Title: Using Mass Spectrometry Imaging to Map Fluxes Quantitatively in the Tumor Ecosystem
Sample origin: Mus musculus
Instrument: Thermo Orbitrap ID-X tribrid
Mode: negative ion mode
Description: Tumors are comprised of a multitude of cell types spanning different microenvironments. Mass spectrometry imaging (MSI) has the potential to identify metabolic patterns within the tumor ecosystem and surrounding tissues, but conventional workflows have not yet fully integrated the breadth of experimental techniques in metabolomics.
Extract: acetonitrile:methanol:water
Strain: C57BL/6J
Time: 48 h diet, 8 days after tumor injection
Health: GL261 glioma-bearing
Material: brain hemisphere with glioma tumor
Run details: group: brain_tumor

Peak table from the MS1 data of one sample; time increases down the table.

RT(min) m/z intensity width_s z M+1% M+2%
11.17 85.030 3.5e3 12 - - -
11.17 75.009 2.6e3 12 - - -
11.17 116.072 2.2e3 8 - - -
11.20 148.040 3.7e3 8 - - -
11.20 105.044 1.7e3 72 - - -
11.20 91.030 1.6e3 31 - - -
11.23 121.029 3.7e3 10 - - -
11.23 143.108 1.9e3 14 - - -
11.27 179.056 3.0e3 8 - - -
11.27 74.025 2.5e3 10 - - -
11.30 86.975 1.7e4 100 - - -
11.30 350.914 1.2e4 35 - - -
11.30 86.974 3.5e3 12 - - -
11.33 166.054 6.3e3 14 - - -
11.33 158.950 4.6e3 14 - - -
11.33 173.104 3.3e3 12 - - -
11.33 101.023 2.9e3 135 - - -
11.36 138.935 4.9e3 12 - - -
11.40 123.902 6.6e3 18 - - -
11.40 90.971 5.4e3 21 - - -
11.40 105.936 4.5e3 14 - - -
11.43 134.047 6.0e3 25 - - -
11.43 87.009 5.9e3 23 - - -
11.43 131.083 4.2e3 16 - - -
11.46 173.104 1.1e4 14 1 7 -
11.46 157.123 5.6e3 25 - - -
11.46 93.019 5.6e3 51 - - -
11.46 594.794 3.2e3 104 - - -
11.49 83.025 5.8e3 22 - - -
11.49 116.927 3.9e3 12 - - -
11.49 124.040 2.7e3 21 - - -
11.49 245.879 1.5e3 18 - - -
11.53 166.054 6.0e3 8 - - -
11.53 90.971 4.9e3 10 - - -
11.53 138.935 4.5e3 14 - - -
11.53 121.041 3.2e3 25 - - -
11.53 117.929 2.5e3 25 - - -
11.53 129.056 2.0e3 22 - - -
11.53 760.904 2.0e3 27 - - -
11.56 194.906 1.6e4 22 - - -
11.56 100.986 7.4e3 31 - - -
11.56 178.051 5.1e3 76 - - -
11.56 74.025 3.6e3 90 - - -
11.56 154.947 3.0e3 35 - - -
11.56 148.040 2.8e3 25 - - -
11.56 93.009 2.6e3 33 - - -
11.56 99.926 2.4e3 14 - - -
11.56 116.072 1.9e3 31 - - -
11.56 351.311 1.8e3 18 - - -
11.59 158.950 4.5e3 14 - - -
11.59 96.970 4.3e3 25 - - -
11.59 144.975 4.2e3 27 - - -
11.59 85.029 4.1e3 22 - - -
11.59 115.040 2.3e3 27 - - -
11.62 176.961 7.7e3 16 - - -
11.62 175.960 7.1e3 16 - - -
11.62 105.936 5.0e3 12 - - -
11.62 608.883 4.1e3 78 1 15 -
11.62 121.029 3.7e3 25 - - -
11.62 179.056 3.3e3 22 - - -
11.62 124.040 2.9e3 10 - - -
11.62 130.051 1.9e3 37 - - -
11.62 102.020 1.6e3 24 - - -
11.62 91.030 1.5e3 18 - - -
11.66 414.859 9.0e3 180 - - -
11.66 570.848 6.7e3 188 - - -
11.66 157.949 5.2e3 92 - - -
11.66 99.020 3.5e3 31 - - -
11.66 388.868 2.9e3 22 - - -
11.66 111.020 2.2e3 29 - - -
11.66 584.938 2.1e3 82 - - -
11.66 116.035 2.0e3 39 - - -
11.69 142.051 2.4e3 18 - - -
11.76 134.047 6.1e3 20 - - -
11.76 83.025 5.7e3 22 - - -
11.76 93.000 5.5e3 18 - - -
11.76 158.950 4.3e3 8 - - -
11.76 102.056 3.7e3 10 - - -
11.76 96.970 3.6e3 10 - - -
11.76 107.934 3.2e3 37 - - -
11.76 86.025 1.6e3 69 - - -
11.79 157.123 6.3e3 26 1 10 -
11.79 105.936 5.9e3 20 - - -
11.79 85.029 3.9e3 12 - - -
11.79 75.009 3.5e3 111 - - -
11.79 179.056 2.3e3 14 - - -
11.79 99.926 2.0e3 18 - - -
11.79 200.953 1.9e3 10 - - -
11.79 647.836 1.9e3 8 - - -
11.82 116.959 1.7e3 26 - - -
11.82 235.954 1.6e3 45 - - -
11.85 101.024 2.2e4 148 - - -
11.85 126.905 1.2e4 236 - - -
11.85 95.980 9.5e3 47 - - -
11.85 100.986 8.3e3 31 - - -
11.85 96.977 6.7e3 67 - - -
11.85 98.025 6.7e3 14 - - -
11.85 138.935 5.6e3 16 - - -
11.85 75.962 5.4e3 37 - - -
11.85 80.965 3.5e3 43 - - -
